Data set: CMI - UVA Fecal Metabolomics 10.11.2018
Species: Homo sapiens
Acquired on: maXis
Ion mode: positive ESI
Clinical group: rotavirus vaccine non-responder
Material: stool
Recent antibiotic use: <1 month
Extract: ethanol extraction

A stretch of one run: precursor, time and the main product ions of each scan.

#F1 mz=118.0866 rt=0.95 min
strong (>30%): 118.0850
medium (5-30%): 100.9317 91.0503 87.0018 84.9614

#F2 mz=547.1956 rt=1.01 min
strong (>30%): 338.1113 337.1060
medium (5-30%): 418.0954 355.9560 349.9693 326.9231 314.0527 311.0644 271.0621 240.9910 233.0796 233.0491 224.0283 207.9188 170.0176 166.9125 147.0071 97.1038

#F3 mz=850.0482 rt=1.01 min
strong (>30%): 808.0019
medium (5-30%): 810.0225 809.0080 676.0037 563.9634 523.9580 482.9889 462.0178 460.9931 458.9126 317.9328 302.0346 299.9283 246.9191 232.2227 228.9100 226.9234 175.9881

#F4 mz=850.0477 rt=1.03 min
strong (>30%): 808.0048
medium (5-30%): 850.0544 810.0043 809.0013 807.8801 801.4614 675.9776 620.9240 566.8650 551.0995 348.9586 317.9409 304.9297 245.9369 233.1146 226.9163 149.0527 141.0573

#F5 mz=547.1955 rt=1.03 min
strong (>30%): 337.1053
medium (5-30%): 448.7892 433.0718 406.7962 391.3965 390.0405 378.7477 366.8309 363.7324 338.1111 334.0443 325.1536 309.0708 245.0996 234.0815 233.0780 191.0167 160.9929

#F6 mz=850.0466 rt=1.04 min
strong (>30%): 808.0027
medium (5-30%): 808.9991 675.9877 622.9257 559.0720 525.9691 508.9011 471.9474 415.4464 334.1002 297.9576 296.8074 281.9635 246.9214 245.9404 239.9268 125.9867 117.0160

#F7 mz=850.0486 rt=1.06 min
strong (>30%): 808.0049
medium (5-30%): 809.0086 724.0193 675.9683 631.8279 596.8118 563.9757 523.9570 497.0232 431.9605 370.8622 324.9263 247.9364 245.9370 236.9616 227.9248 131.9551 92.0318

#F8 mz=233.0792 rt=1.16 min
strong (>30%): 233.0816
medium (5-30%): 208.9741 199.0802 193.0015 188.9973 187.0290 181.0412 174.9782 164.9881 163.0262 162.9657 143.9970 125.9897 125.9465 116.9663 100.9899 100.9676 84.9623

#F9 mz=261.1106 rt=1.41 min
strong (>30%): 261.1145 214.1442
medium (5-30%): 242.1383 242.1036 239.9280 202.1897 193.0002 156.1019 149.0014 147.0140 135.0525 129.0562 120.9588 110.0958 109.0667 91.0545 88.9487 88.0491

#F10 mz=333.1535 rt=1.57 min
strong (>30%): 149.0605
medium (5-30%): 150.0647 105.0333
weak (<5%): 331.1551 313.1341 268.1615 257.8810 235.1134 233.0781 230.9718 210.1170 191.0008 148.9626 129.8503 107.0417 106.0363 96.9408 77.0346

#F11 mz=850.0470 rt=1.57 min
strong (>30%): 808.0042
medium (5-30%): 808.9919 685.9283 676.9994 675.9852 566.9680 561.2212 559.9230 476.4630 337.1062 302.9916 299.9374 272.0346 246.9259 245.9428 229.9264 178.0722 129.9467

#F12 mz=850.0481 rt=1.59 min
strong (>30%): 807.9959
medium (5-30%): 809.0114 659.3894 638.1333 615.4637 574.9941 440.0024 432.9106 284.9906 248.9143 246.9236 245.9339 232.9304 228.9088 215.9695 182.9703 173.9933 151.0415

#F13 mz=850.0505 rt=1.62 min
strong (>30%): 807.9943
medium (5-30%): 850.0524 808.9896 713.8960 655.9657 653.3068 633.6122 567.8804 431.9654 368.9942 320.9126 248.9162 228.8363 227.9206 223.9430 189.9584 182.9692 149.9967

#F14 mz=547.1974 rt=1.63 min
strong (>30%): 337.1058
medium (5-30%): 485.9720 462.1207 429.0187 417.0626 398.9542 391.1809 387.4185 338.1076 311.2106 297.0257 233.0791 227.0493 176.0333
weak (<5%): 461.1208 460.0420 357.1964 284.8765

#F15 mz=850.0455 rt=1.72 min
strong (>30%): 808.0101
medium (5-30%): 808.9965 732.8386 676.0125 655.9678 574.3246 543.9711 472.9516 424.9251 386.1503 344.9567 337.9366 328.9771 328.0154 309.9723 227.9258 181.9611 175.9951

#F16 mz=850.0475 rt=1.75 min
strong (>30%): 807.9993
medium (5-30%): 850.0439 808.9952 675.9777 670.4471 600.3101 543.9475 471.9798 452.9391 433.4304 370.8792 359.9559 313.0075 299.9263 247.9367 236.9402 185.9490 135.0003

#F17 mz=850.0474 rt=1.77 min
strong (>30%): 808.0001
medium (5-30%): 850.0424 809.0129 717.9421 713.7422 675.9948 563.9593 504.9366 456.5451 431.9479 387.9339 337.9906 299.9445 243.9387 223.9404 211.9503 187.0516 162.9655

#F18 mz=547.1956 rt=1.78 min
strong (>30%): 337.1061
medium (5-30%): 510.8750 503.2121 358.7506 349.0320 339.1681 338.1069 330.7371 325.8354 324.9655 265.0284 258.8825 244.9622 233.0734 222.0436 178.9996 135.0054 112.9234

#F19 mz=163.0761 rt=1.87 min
strong (>30%): 163.0777 105.0348 84.9598
medium (5-30%): 145.0199 140.0478 135.0549 131.0016 115.9567 111.0802 106.9929 102.9529 95.0486 86.9645 77.0375
weak (<5%): 118.9433

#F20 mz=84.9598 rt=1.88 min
strong (>30%): 84.9604
medium (5-30%): 84.0851
weak (<5%): 85.0149

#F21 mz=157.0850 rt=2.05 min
strong (>30%): 157.0830
medium (5-30%): 145.0369 142.9848 141.0858 138.1246 137.9593 136.9946 133.9507 129.9818 125.9891 121.9954 114.0558 113.0593 111.0767 110.0958 95.9694 84.9575 75.0075

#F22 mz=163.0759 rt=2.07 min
strong (>30%): 163.0781 84.9601
medium (5-30%): 138.9881 127.0784 120.9666 120.0266 119.0192 117.0228 105.0329 102.9705 84.9357
weak (<5%): 145.0227 136.9566 119.9620 117.9779 116.9487 91.9462 90.9463

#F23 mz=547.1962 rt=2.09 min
strong (>30%): 337.1070
medium (5-30%): 510.8051 405.0130 391.0788 381.1895 351.0488 338.1100 337.8895 337.1975 317.1748 300.9991 234.0754 233.8773 233.0857 210.9198 164.9441 121.0047 112.9256

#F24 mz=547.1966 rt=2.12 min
strong (>30%): 337.1060 233.0804
medium (5-30%): 431.5139 413.4441 386.9940 351.7715 341.0308 338.1130 334.0764 330.1280 326.9787 304.9300 292.8886 273.9392 247.9281 237.9914 172.9613 157.0936

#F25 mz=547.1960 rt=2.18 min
strong (>30%): 337.1083
medium (5-30%): 472.0343 465.1061 441.9777 392.8203 363.9727 339.1200 338.1132 324.9384 317.1767 315.8889 233.0762 218.9521 179.0019
weak (<5%): 442.8657 419.0792 399.0945 177.9923

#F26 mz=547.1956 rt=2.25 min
strong (>30%): 337.1033
medium (5-30%): 506.0580 418.8158 400.0201 395.9797 384.9361 377.0132 369.8768 354.9941 339.1027 338.0739 283.3489 236.0922 226.9362 222.9374 212.9948 165.9721 149.0571

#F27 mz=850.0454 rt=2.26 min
strong (>30%): 808.0068
medium (5-30%): 850.0463 810.9954 809.0129 681.9301 675.9824 669.9477 623.4865 563.9653 509.9610 469.9745 293.1775 284.8671 248.9174 247.9295 232.9127 159.0631 135.0063

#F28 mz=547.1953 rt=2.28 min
strong (>30%): 337.1086
medium (5-30%): 508.8484 453.0956 418.8944 414.0277 352.0223 347.0058 339.2090 338.1154 337.7501 310.0685 282.8985 239.9002 234.0819 233.0800 227.0034 220.9041 203.9613

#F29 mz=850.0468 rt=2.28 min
strong (>30%): 808.0020
medium (5-30%): 809.0161 693.9783 674.7449 630.9041 583.9617 543.9479 367.3127 299.9249 279.9360 248.9220 245.9382 232.9222 228.9110 227.9299 225.9344 216.9082 92.0249

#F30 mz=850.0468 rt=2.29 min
strong (>30%): 808.0007
medium (5-30%): 808.9947 807.9225 659.8822 655.9790 646.8380 634.4016 563.9652 526.7838 320.0225 319.9390 315.9425 299.9343 245.9369 243.9425 228.9112 227.9260 175.9904

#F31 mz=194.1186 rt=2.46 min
strong (>30%): 194.1211 135.0444
medium (5-30%): 183.0221 179.0025 169.0133 164.9868 146.9913 146.9726 125.0353 124.0285 116.0121 101.0591
weak (<5%): 168.0904 165.0107 142.9698 118.0234 100.9913 84.9605

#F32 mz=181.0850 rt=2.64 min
strong (>30%): 181.0840 159.9697
medium (5-30%): 171.0883 164.1052 163.9349 150.9741 148.0733 145.0520 142.0428 140.9968 136.0756 131.0023 123.0450 113.9943 105.0745 97.9690 97.0708 94.0724

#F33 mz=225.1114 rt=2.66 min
strong (>30%): 225.1113
medium (5-30%): 208.0991 206.1531 203.0784 192.0348 191.1419 183.0386 177.9564 174.0269 146.0813 129.0567 119.0360 113.9636 110.0859 110.0639 105.0695 105.0341 99.0419

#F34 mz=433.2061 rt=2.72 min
strong (>30%): 433.2057
medium (5-30%): 304.0882 303.0895 151.0412 123.0432
weak (<5%): 431.2938 373.1093 237.0777 203.0615 193.1229 166.0594 165.0508 161.0575 152.0453 147.0434 135.0904 128.0706 95.0494

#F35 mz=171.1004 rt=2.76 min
strong (>30%): 171.1012
medium (5-30%): 153.0926 152.0804 142.0816 142.0207 140.0443 138.1014 136.0834 133.0164 131.9805 126.0543 115.0376 111.0823 110.9801 97.0613 88.9520 86.0976 82.0678

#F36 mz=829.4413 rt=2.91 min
strong (>30%): 829.4411
weak (<5%): 826.4879 825.4877 809.4557 808.4629 764.4297 692.5511 579.1340 564.2900 542.7822 542.2687 412.2135 301.0963 227.0579 177.1118 173.0608 133.0857 89.0603

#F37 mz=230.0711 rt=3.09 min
strong (>30%): 150.0641 149.0603 105.0337
medium (5-30%): 230.0716 225.0654 215.0237 207.0556 197.0135 181.0395 179.0022 163.0289 160.9930 145.0178 106.0370 77.0384
weak (<5%): 151.0668 117.0012 100.9920

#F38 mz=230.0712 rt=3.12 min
strong (>30%): 105.0341
medium (5-30%): 230.0724 225.0659 215.0245 207.0564 197.0139 181.0427 179.0025 163.0275 160.9917 150.0632 149.0618 117.0015 106.0363 100.9908 77.0380
weak (<5%): 216.0265 165.9941

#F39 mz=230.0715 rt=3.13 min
strong (>30%): 207.0592 150.0617 105.0334
medium (5-30%): 230.0714 226.0749 215.0236 185.0487 183.0688 179.0038 160.9965 155.0855 149.0890 149.0610 148.0677 142.1012 107.0783 106.0380 84.0702

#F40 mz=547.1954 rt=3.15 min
strong (>30%): 337.1051 233.0812
medium (5-30%): 544.9561 506.3709 338.1140 335.1812 335.0619 334.0670 333.0641 263.1271 234.0842 165.0594 156.0769 123.0450 110.0692 89.0581 87.0440
weak (<5%): 174.1317

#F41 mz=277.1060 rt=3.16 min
strong (>30%): 277.1027
medium (5-30%): 263.1602 257.0905 244.1483 215.0654 199.0378 184.0061 183.1432 178.1472 171.0509 170.0471 149.0582 148.0235 117.0794 112.9241 105.0328 91.0586 81.0691

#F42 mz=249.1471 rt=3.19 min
strong (>30%): 249.1497
medium (5-30%): 247.0740 233.1484 230.1202 227.1077 222.1604 219.8242 204.1381 190.9662 187.1428 183.0785 172.0746 171.0338 151.0731 135.0453 113.0993 105.0329 99.0786

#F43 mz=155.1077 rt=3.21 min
strong (>30%): 155.1089 109.1025 95.0852
medium (5-30%): 137.0967 127.1114 119.0868 113.0601 111.0833 110.1049 105.0349 101.0617 99.0809 99.0430 97.0666 93.0691 85.0281 81.0328
weak (<5%): 81.0705

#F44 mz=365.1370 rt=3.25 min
strong (>30%): 365.1409
medium (5-30%): 363.1469 195.1029 105.0330
weak (<5%): 336.7472 307.1501 292.1428 283.0970 273.1718 253.0947 209.0931 201.1496 200.1527 191.1037 180.9740 171.1223 97.0667 82.0287

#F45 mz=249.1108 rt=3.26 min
strong (>30%): 249.1133
medium (5-30%): 237.1436 226.1199 220.1096 217.0563 215.0281 177.0669 169.0656 161.1004 161.0802 155.1084 154.1224 135.0811 135.0458 134.0124 133.0660 117.0699 111.0891

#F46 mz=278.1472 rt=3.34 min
strong (>30%): 265.0929 247.0887 155.1086
medium (5-30%): 257.1200 248.0939 224.1049 219.0809 203.0958 201.0925 195.0668 182.0823 137.0739 123.0774 115.0102 112.9917 111.0767 105.0921 95.0851

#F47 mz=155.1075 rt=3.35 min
strong (>30%): 155.1088 109.1004 95.0861 85.0290
medium (5-30%): 142.0580 141.0484 139.1118 137.0973 119.0907 119.0000 113.9680 113.0604 101.0595 99.0805 99.0453 95.0498 93.0701 79.0546

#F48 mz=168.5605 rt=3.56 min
strong (>30%): 105.0331
medium (5-30%): 166.0587 149.0135 115.0061 112.9921 106.0350 95.0499
weak (<5%): 151.0287 142.0128 140.1096 134.9913 127.0778 114.0439 111.0437 110.9699 109.1005 100.9902 95.9535

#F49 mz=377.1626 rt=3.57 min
strong (>30%): 258.1024
medium (5-30%): 375.2181 259.1055 215.0234 206.0895 197.0110 179.0029 160.9913 149.0578
weak (<5%): 321.2681 295.0806 198.0895 197.0796 183.0719 180.0081 177.1290 157.0119 105.0358

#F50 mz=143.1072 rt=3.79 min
strong (>30%): 143.1091
medium (5-30%): 128.9349 109.0230 108.0918 102.9699 98.0979 97.9723 97.0988 91.0389 84.9595 83.0812

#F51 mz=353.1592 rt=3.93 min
strong (>30%): 353.1579
medium (5-30%): 310.9769 141.0691 93.0692
weak (<5%): 344.2519 333.1461 327.1837 313.0615 273.7857 263.0425 213.1666 207.0423 203.1760 178.1526 159.1223 139.0061 106.1376 93.0535

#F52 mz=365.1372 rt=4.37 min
strong (>30%): 365.1392
medium (5-30%): 363.1689 185.1161 176.0966 171.0566 151.0650 120.0811 119.0688 119.0481 105.0146 97.0671 77.0065
weak (<5%): 291.1588 277.2055 274.9795 207.9695 148.9471 80.0567

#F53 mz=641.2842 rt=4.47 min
strong (>30%): 641.2927 454.1897 437.2000 245.0723 227.1309 227.0604
medium (5-30%): 627.8030 471.1960 301.0965 283.0841 263.0860 246.0775 241.0705 239.1022 209.0493 189.0883 177.0918 153.0250

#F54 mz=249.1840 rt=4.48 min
strong (>30%): 249.1840
medium (5-30%): 238.0574 225.1360 225.1172 216.0720 216.0224 211.0087 171.0642 160.9956 160.0188 159.9852 141.0123 135.1215 132.0160 128.9507 125.0910 105.0365 75.0084

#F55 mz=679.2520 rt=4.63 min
strong (>30%): 365.1365 337.1076
medium (5-30%): 677.4509 366.1434 338.1084 163.0762 121.1033
weak (<5%): 614.5203 515.0300 364.1599 361.1615 335.1007 319.0871 272.1653 263.0543 199.0725 135.1163 128.0820

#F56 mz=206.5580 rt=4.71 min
strong (>30%): 105.0336
medium (5-30%): 197.0137 178.9999 160.9913 106.0387 77.0393
weak (<5%): 199.9729 199.0098 198.0162 171.1235 165.9958 164.9756 150.9848 149.0943 128.9633 126.9873 107.0878 81.0319

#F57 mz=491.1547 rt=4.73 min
strong (>30%): 334.0977
medium (5-30%): 335.0994 197.0126 179.0022 149.0603 105.0337
weak (<5%): 475.1060 371.0839 336.0981 215.0228 160.9917 150.0631 117.0013 106.0372 77.0386

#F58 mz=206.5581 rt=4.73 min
strong (>30%): 105.0336
medium (5-30%): 197.0097 179.0028 160.9896 124.0454 117.0008 81.0329 77.0361
weak (<5%): 195.0118 188.9474 180.0100 177.0032 165.1277 151.9779 107.0056 105.0985 95.0487

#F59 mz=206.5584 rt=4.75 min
strong (>30%): 105.0337
medium (5-30%): 197.0142 179.0030 160.9941 106.0375 84.9593 77.0391
weak (<5%): 195.0560 187.1216 179.9970 166.0871 165.0983 131.0707 114.0161 111.0781 107.0373 95.0469 94.0679

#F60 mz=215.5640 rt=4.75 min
strong (>30%): 197.0137 160.9949 105.0344
medium (5-30%): 204.0458 195.0599 193.0089 181.0851 179.0012 174.9955 165.9947 135.1158 117.0046 115.9606 95.0864 86.0477 84.9618
weak (<5%): 187.1280

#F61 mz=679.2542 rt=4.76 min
strong (>30%): 365.1365 337.1070
medium (5-30%): 635.1901 619.2274 366.1453 338.1099 150.0649
weak (<5%): 677.1776 647.3082 626.1932 621.2285 451.0451 396.2465 339.1154 197.0116 178.9994 149.0623 77.0399

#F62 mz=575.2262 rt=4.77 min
strong (>30%): 337.1057 261.1109
medium (5-30%): 443.1193 366.1450 365.1417 339.1180 338.1081 290.2547 265.1707 209.1275 190.0976 182.1028 160.9896 149.0583 135.0794 133.1025 120.9585 81.0689

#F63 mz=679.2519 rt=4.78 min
strong (>30%): 366.1415 365.1374 337.1064
medium (5-30%): 620.2303 619.2274 469.0550 338.1092 160.9915 149.0595
weak (<5%): 677.1899 619.1617 372.9205 371.0823 365.1922 363.1699 292.1705 267.0511 135.0815

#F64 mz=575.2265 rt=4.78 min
strong (>30%): 337.1074 261.1108
medium (5-30%): 480.0988 407.0580 363.2957 338.1146 311.1287 262.1142 214.1073 211.0684 208.0238 199.1312 176.1461 162.1088 160.9913 148.0698 125.0960 97.0617

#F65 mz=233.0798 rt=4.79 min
strong (>30%): 233.0817
medium (5-30%): 196.1217 193.0040 191.1656 184.0058 173.1591 173.1382 161.1491 159.1193 93.0704 84.9603 84.0106
weak (<5%): 131.9307

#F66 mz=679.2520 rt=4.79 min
strong (>30%): 365.1376 337.1067
medium (5-30%): 677.1910 619.2319 367.1503 366.1380 338.1114 162.0798 160.9928
weak (<5%): 677.4484 544.7106 455.2416 382.0944 365.0514 342.0068 285.0641 222.9624 149.0591

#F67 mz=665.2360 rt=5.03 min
strong (>30%): 351.1200 337.1065
medium (5-30%): 352.1257 338.1068 216.1024 160.9927 124.0829 89.0601
weak (<5%): 662.3859 393.1917 357.1646 353.1458 353.0557 350.8423 280.1464 199.1279 133.0875 85.1021

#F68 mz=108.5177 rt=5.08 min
strong (>30%): 87.0035
medium (5-30%): 99.0136 98.0183 96.0079 80.9300

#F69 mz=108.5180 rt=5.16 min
strong (>30%): 96.0093 87.0051
medium (5-30%): 95.0121 86.0092 81.0694 78.0003

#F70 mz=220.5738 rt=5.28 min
strong (>30%): 179.0048 105.0332
medium (5-30%): 216.0321 215.0237 209.0619 198.0157 197.0136 195.9454 190.1279 160.9926 150.0691 148.9902 146.9985 139.0276 121.0667 106.0355 97.9911 79.0557

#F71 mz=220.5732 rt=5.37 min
strong (>30%): 215.0239 197.0128 105.0349
medium (5-30%): 200.9862 196.1311 194.9748 189.0467 178.9987 164.9894 162.9854 160.9919 148.9992 136.9683 136.9212 127.0549 117.0016 108.0895 81.0328

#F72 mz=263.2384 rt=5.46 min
strong (>30%): 263.2407 245.2274 109.1006
medium (5-30%): 246.2309 179.1805 147.1170 133.1020 123.1141 121.1027 119.0884 107.0841 105.0712 99.0812 97.0628 95.0849 83.0850 81.0706 79.0537

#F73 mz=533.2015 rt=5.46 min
strong (>30%): 362.1291 105.0338
medium (5-30%): 521.1481 503.1389 399.1139 363.1322 301.1094 215.0217 197.0138 179.0042 163.0768 160.9926 149.0616
weak (<5%): 504.1462 319.0533 302.1125 164.0801 77.0382

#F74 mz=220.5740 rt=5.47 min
strong (>30%): 105.0338
medium (5-30%): 215.0259 209.0624 197.0092 180.0036 179.0111 163.0759 160.9902 78.0408 77.0382
weak (<5%): 203.1534 168.0120 150.9841 149.9874 143.0499 112.9919 106.0373 81.0690
